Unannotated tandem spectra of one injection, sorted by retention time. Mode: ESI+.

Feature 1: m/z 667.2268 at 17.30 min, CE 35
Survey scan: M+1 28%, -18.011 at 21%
large [>40%] at m/z 366.406, 574.368, 649.128.
medium [10-40%] at m/z 324.789, 342.846, 365.184, 385.085, 459.092, 486.799, 504.887, 578.067.

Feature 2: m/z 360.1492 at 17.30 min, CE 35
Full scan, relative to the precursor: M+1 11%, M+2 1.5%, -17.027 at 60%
large [>40%] at m/z 344.062.
medium [10-40%] at m/z 343.357, 353.290.
small [<10%] at m/z 191.112, 204.979, 236.209, 240.924, 242.151, 302.284, 307.709, 352.155.

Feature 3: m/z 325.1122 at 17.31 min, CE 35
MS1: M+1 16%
large [>40%] at m/z 268.156, 269.253.
medium [10-40%] at m/z 162.860.
small [<10%] at m/z 184.086, 271.087, 306.929.

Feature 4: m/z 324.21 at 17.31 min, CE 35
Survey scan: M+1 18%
large [>40%] at m/z 268.150.
small [<10%] at m/z 305.951.

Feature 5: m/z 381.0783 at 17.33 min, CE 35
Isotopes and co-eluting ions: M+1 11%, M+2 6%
large [>40%] at m/z 220.126.
medium [10-40%] at m/z 373.073.
small [<10%] at m/z 201.863, 262.271, 292.306, 301.079, 306.937, 363.209, 364.328, 370.444.

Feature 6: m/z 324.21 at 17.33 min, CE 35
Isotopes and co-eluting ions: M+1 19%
large [>40%] at m/z 268.165.
small [<10%] at m/z 212.156, 305.976.

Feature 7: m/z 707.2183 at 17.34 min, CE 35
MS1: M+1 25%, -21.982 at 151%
large [>40%] at m/z 365.228, 366.169, 673.261, 691.135.
medium [10-40%] at m/z 367.124, 493.180, 511.094, 528.928, 649.194.
small [<10%] at m/z 331.130, 346.993, 349.071, 408.992, 438.830, 463.230, 547.281, 631.178, 637.146, 655.120.

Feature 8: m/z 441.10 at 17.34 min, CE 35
large [>40%] at m/z 342.893, 395.096.
medium [10-40%] at m/z 322.861, 350.988, 353.213, 365.234, 382.153.
small [<10%] at m/z 181.014, 232.049, 253.182, 267.190, 273.916, 315.111, 324.391, 325.115, 333.328, 335.197, 368.226, 399.964, 405.037, 423.257, 431.466.

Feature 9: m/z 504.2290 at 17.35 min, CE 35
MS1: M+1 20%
large [>40%] at m/z 245.178, 260.245, 358.139, 486.263.
medium [10-40%] at m/z 146.941, 468.194.
small [<10%] at m/z 185.229, 329.980, 425.769, 432.374, 437.785, 444.377, 469.362, 487.409, 491.469.

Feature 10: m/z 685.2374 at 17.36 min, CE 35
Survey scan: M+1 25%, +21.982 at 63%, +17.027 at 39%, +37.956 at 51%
large [>40%] at m/z 342.872, 666.982.
medium [10-40%] at m/z 324.194, 325.138, 358.665, 487.029.
small [<10%] at m/z 359.700, 504.483, 507.130, 529.290, 567.150, 648.742.

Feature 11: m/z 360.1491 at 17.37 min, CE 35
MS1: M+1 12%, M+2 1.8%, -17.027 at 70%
large [>40%] at m/z 342.870.
medium [10-40%] at m/z 306.792, 324.941.
small [<10%] at m/z 162.904, 289.008.

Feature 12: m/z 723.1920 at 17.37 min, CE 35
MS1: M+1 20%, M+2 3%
large [>40%] at m/z 381.156.
medium [10-40%] at m/z 544.776, 625.101.
small [<10%] at m/z 276.259, 380.026, 381.774, 401.154, 445.345, 552.282, 605.305, 659.330.

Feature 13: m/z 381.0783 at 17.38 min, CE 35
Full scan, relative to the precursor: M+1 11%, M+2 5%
large [>40%] at m/z 365.292.
medium [10-40%] at m/z 221.873, 231.052, 269.049, 340.220, 363.033.

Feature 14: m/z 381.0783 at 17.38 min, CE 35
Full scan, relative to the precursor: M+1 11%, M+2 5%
large [>40%] at m/z 220.149.
small [<10%] at m/z 144.888, 184.094, 345.324, 373.192.

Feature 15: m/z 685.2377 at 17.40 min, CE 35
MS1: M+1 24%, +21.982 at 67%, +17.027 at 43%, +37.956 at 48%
large [>40%] at m/z 324.871, 343.016, 666.913.
medium [10-40%] at m/z 504.809, 649.226.
small [<10%] at m/z 447.174, 487.379, 522.803, 648.611, 665.934.

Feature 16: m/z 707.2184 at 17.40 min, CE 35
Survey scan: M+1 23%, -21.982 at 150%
large [>40%] at m/z 365.150.

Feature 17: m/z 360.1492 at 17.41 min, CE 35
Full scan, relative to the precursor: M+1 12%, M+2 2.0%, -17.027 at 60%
large [>40%] at m/z 342.929.
medium [10-40%] at m/z 324.906.

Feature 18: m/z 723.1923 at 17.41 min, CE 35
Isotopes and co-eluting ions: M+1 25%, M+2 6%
large [>40%] at m/z 381.173.
medium [10-40%] at m/z 552.259.
small [<10%] at m/z 522.751, 625.249, 633.106, 640.355, 682.037, 699.987, 705.689.

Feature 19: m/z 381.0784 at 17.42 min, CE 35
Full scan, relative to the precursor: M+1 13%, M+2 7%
large [>40%] at m/z 291.254, 339.859, 362.989.
medium [10-40%] at m/z 245.721.

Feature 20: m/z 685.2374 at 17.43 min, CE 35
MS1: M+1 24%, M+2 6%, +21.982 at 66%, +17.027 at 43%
large [>40%] at m/z 342.947, 667.031.
medium [10-40%] at m/z 324.878, 648.710, 649.352, 665.946.
small [<10%] at m/z 307.120, 355.337, 430.215, 486.790, 504.181, 624.466, 665.213.

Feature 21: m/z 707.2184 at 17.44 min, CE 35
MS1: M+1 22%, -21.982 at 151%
large [>40%] at m/z 365.207.

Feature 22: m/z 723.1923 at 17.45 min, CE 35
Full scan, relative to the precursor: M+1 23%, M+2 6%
large [>40%] at m/z 381.276.
medium [10-40%] at m/z 525.529, 551.937.
small [<10%] at m/z 523.036, 625.004, 642.424, 704.292.

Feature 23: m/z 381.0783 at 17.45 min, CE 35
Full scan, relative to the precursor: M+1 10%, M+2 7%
large [>40%] at m/z 263.094, 290.257, 291.148, 352.007, 363.310.
medium [10-40%] at m/z 170.826, 200.889, 297.294, 345.355, 370.209.

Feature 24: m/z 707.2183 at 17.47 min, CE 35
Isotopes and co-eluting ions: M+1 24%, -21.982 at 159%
large [>40%] at m/z 365.240.

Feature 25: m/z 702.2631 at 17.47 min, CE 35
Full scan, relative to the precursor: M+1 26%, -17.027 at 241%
large [>40%] at m/z 487.271, 664.149, 684.843, 692.708.
medium [10-40%] at m/z 401.294, 450.053, 480.240, 495.120, 682.143.

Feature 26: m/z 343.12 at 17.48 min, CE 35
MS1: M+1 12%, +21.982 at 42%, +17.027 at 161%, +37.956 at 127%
large [>40%] at m/z 324.922.
small [<10%] at m/z 162.938, 306.755.

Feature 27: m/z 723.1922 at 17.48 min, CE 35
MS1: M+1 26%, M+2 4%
large [>40%] at m/z 383.266.
medium [10-40%] at m/z 313.075, 381.387, 382.177, 400.452, 485.174, 532.860, 545.277, 554.215, 607.359, 678.640, 706.635, 707.889.
small [<10%] at m/z 365.093.

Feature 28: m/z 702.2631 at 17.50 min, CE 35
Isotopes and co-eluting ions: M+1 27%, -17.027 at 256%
large [>40%] at m/z 555.520, 581.882, 667.266.
medium [10-40%] at m/z 563.009.

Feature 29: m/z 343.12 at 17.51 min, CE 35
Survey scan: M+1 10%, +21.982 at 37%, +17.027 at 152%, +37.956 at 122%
large [>40%] at m/z 324.916.
medium [10-40%] at m/z 162.971.
small [<10%] at m/z 180.869, 306.814, 332.351.

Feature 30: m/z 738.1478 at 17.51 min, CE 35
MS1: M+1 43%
large [>40%] at m/z 456.127.
medium [10-40%] at m/z 567.168, 679.087, 720.022.
small [<10%] at m/z 217.272, 241.114, 307.151, 336.864, 438.118, 618.016, 619.236, 702.117.

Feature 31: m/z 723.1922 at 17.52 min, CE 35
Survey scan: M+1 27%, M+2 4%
large [>40%] at m/z 383.313, 535.216, 553.783, 564.274, 580.141, 604.266.
medium [10-40%] at m/z 626.768, 664.579.

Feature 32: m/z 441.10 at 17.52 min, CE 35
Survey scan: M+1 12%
large [>40%] at m/z 322.987, 342.837, 394.998.
medium [10-40%] at m/z 260.864, 324.804, 381.457, 382.132, 394.249, 405.170.
small [<10%] at m/z 163.091, 176.107, 230.897, 257.162, 267.315, 269.048, 302.260, 305.096, 306.072, 306.804, 310.069, 317.322, 339.348, 353.212, 362.882, 368.153, 368.896, 400.187, 413.215.

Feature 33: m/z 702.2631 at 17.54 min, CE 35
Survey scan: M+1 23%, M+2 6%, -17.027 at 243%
large [>40%] at m/z 642.177, 684.687.
medium [10-40%] at m/z 343.217, 386.136, 429.857, 625.759.

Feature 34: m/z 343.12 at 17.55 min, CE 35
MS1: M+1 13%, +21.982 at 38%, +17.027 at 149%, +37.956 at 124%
large [>40%] at m/z 325.052.
medium [10-40%] at m/z 162.903, 306.771, 324.322.
small [<10%] at m/z 332.280.

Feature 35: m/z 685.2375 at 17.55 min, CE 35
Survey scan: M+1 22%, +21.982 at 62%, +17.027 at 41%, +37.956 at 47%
large [>40%] at m/z 272.165, 324.937, 627.615, 648.808, 649.972, 667.860.
medium [10-40%] at m/z 343.035, 418.892, 487.988, 554.811.
small [<10%] at m/z 344.113, 506.080, 569.216.

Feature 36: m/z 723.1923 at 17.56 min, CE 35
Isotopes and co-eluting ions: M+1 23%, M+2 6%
large [>40%] at m/z 381.099.
medium [10-40%] at m/z 382.025, 553.386.
small [<10%] at m/z 371.362, 492.419, 543.103, 544.395, 552.310, 705.685.

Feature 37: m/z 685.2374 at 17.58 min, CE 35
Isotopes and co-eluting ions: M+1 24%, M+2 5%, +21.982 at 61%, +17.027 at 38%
large [>40%] at m/z 325.198, 326.009, 429.154, 430.190, 505.168, 612.514, 668.161.
medium [10-40%] at m/z 243.789, 487.758, 549.459, 666.990.

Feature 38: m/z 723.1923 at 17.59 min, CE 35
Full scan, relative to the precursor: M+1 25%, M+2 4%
large [>40%] at m/z 381.329, 382.089, 491.981, 584.435.
medium [10-40%] at m/z 408.911, 455.867, 544.155, 552.135, 668.043.

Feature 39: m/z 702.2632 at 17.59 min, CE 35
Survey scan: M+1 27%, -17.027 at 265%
large [>40%] at m/z 685.864.
medium [10-40%] at m/z 355.053, 643.082, 686.758.

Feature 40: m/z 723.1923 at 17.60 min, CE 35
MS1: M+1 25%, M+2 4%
large [>40%] at m/z 383.319.
medium [10-40%] at m/z 220.924, 382.125, 504.497, 627.189.

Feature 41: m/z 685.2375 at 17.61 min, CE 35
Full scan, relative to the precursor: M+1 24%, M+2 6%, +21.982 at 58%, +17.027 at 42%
large [>40%] at m/z 290.985, 437.890, 486.803, 649.907, 656.358.
medium [10-40%] at m/z 324.815, 325.769, 523.546, 669.365.

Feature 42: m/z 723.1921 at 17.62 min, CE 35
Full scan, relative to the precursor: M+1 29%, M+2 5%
large [>40%] at m/z 382.324.
medium [10-40%] at m/z 198.893.

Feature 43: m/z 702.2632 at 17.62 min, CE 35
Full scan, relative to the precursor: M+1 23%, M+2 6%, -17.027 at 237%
large [>40%] at m/z 565.295.
medium [10-40%] at m/z 250.153, 343.086, 387.252, 553.503, 613.971, 657.567, 686.203.

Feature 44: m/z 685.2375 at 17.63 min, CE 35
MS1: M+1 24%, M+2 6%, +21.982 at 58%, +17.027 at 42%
large [>40%] at m/z 325.850, 395.975, 611.718, 615.621, 669.231.

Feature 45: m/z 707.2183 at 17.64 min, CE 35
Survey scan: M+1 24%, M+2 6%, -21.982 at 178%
large [>40%] at m/z 365.186.
medium [10-40%] at m/z 366.265.

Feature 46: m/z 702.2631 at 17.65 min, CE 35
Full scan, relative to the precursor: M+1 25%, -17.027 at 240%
large [>40%] at m/z 361.042, 486.183, 686.544.

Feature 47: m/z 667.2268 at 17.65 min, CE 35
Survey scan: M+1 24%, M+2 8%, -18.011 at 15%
large [>40%] at m/z 648.744.
medium [10-40%] at m/z 343.040, 637.220.
small [<10%] at m/z 276.946, 487.265, 510.778, 539.366, 553.753, 569.139, 620.972.

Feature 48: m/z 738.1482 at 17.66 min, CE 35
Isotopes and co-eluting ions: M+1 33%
large [>40%] at m/z 456.076.
medium [10-40%] at m/z 618.920, 679.020.
small [<10%] at m/z 241.174, 396.141, 397.266, 437.957, 492.257, 498.236, 536.613, 540.011, 557.769, 647.968, 670.279, 701.901, 720.136.

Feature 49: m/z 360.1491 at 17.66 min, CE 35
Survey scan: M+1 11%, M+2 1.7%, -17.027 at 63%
large [>40%] at m/z 344.054.
medium [10-40%] at m/z 325.842, 343.265, 353.117.
small [<10%] at m/z 163.004, 179.867, 181.043, 271.099, 281.160, 301.092, 322.921, 325.072, 336.775, 342.110, 352.009.

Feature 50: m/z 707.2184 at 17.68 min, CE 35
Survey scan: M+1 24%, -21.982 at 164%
large [>40%] at m/z 365.164.
medium [10-40%] at m/z 366.256.

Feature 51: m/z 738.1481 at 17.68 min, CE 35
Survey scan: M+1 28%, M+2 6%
large [>40%] at m/z 456.114.
medium [10-40%] at m/z 678.776, 719.922.
small [<10%] at m/z 287.049, 336.793, 378.984, 393.812, 396.032, 397.119, 437.786, 438.393, 521.944, 534.022, 540.012, 558.296, 619.125, 679.438, 683.729, 702.075.

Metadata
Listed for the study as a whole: food metagenome, blank sample
MS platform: LTQ-FT (Thermo Fisher Scientific)
Sample: food: Yogurt; organism: food metagenome
Title: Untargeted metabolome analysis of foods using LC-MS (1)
